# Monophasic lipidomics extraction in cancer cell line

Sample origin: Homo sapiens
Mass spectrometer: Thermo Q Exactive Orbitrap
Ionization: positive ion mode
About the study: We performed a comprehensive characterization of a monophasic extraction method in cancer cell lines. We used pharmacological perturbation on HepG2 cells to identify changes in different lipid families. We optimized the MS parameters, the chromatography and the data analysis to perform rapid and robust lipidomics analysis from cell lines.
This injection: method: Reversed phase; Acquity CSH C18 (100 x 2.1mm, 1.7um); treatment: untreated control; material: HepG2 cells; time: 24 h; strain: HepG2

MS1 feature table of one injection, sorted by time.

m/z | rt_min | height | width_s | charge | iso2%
521.119 | 5.06 | 6.3e5 | 4 | 1 | 32
950.636 | 5.08 | 3.9e5 | 7 | 1 | 25
748.550 | 5.09 | 3.1e5 | 5 | 1 | 18
688.199 | 5.10 | 2.4e5 | 4 | 1 | 50
354.867 | 5.15 | 5.5e5 | 274 | - | -
376.849 | 5.15 | 3.3e5 | 246 | - | -
387.363 | 5.19 | 4.5e5 | 4 | 1 | -
606.451 | 5.19 | 2.5e5 | 5 | 1 | -
692.763 | 5.28 | 5.6e5 | 240 | - | -
367.336 | 5.30 | 7.3e5 | 5 | 1 | -
360.884 | 5.31 | 4.1e5 | 219 | - | -
1141.686 | 5.32 | 4.0e5 | 5 | 1 | 24
382.866 | 5.34 | 1.6e6 | 211 | - | -
502.825 | 5.34 | 4.5e5 | 144 | - | -
335.992 | 5.34 | 3.2e5 | 277 | - | -
834.706 | 5.34 | 2.6e5 | 196 | - | -
707.168 | 5.36 | 2.2e6 | 4 | 1 | 49
371.101 | 5.36 | 1.2e6 | 4 | 1 | 16
685.187 | 5.36 | 6.7e5 | 4 | 1 | 68
429.089 | 5.36 | 5.3e5 | 4 | 1 | 19
744.264 | 5.36 | 4.3e5 | 4 | - | -
732.247 | 5.36 | 4.1e5 | 4 | 1 | 42
702.705 | 5.36 | 3.4e5 | 5 | - | -
772.291 | 5.36 | 3.2e5 | 5 | 1 | 57
622.785 | 5.36 | 3.0e5 | 111 | - | -
714.211 | 5.36 | 2.9e5 | 5 | 1 | -
341.108 | 5.36 | 2.7e5 | 4 | - | -
703.704 | 5.36 | 2.7e5 | 4 | 1 | -
415.127 | 5.36 | 2.4e5 | 5 | - | -
723.141 | 5.37 | 2.7e6 | 5 | 1 | 53
445.120 | 5.37 | 1.4e6 | 4 | 1 | 28
716.228 | 5.37 | 1.2e6 | 4 | 1 | 51
667.177 | 5.37 | 1.2e6 | 4 | 1 | 46
628.195 | 5.37 | 1.0e6 | 5 | 1 | 49
355.070 | 5.37 | 7.5e5 | 4 | 1 | 16
730.248 | 5.37 | 6.2e5 | 4 | - | -
703.265 | 5.37 | 5.0e5 | 5 | 1 | 26
745.264 | 5.37 | 3.8e5 | 4 | 1 | 32
743.238 | 5.37 | 2.7e5 | 4 | - | -
704.295 | 5.37 | 2.5e5 | 4 | - | -
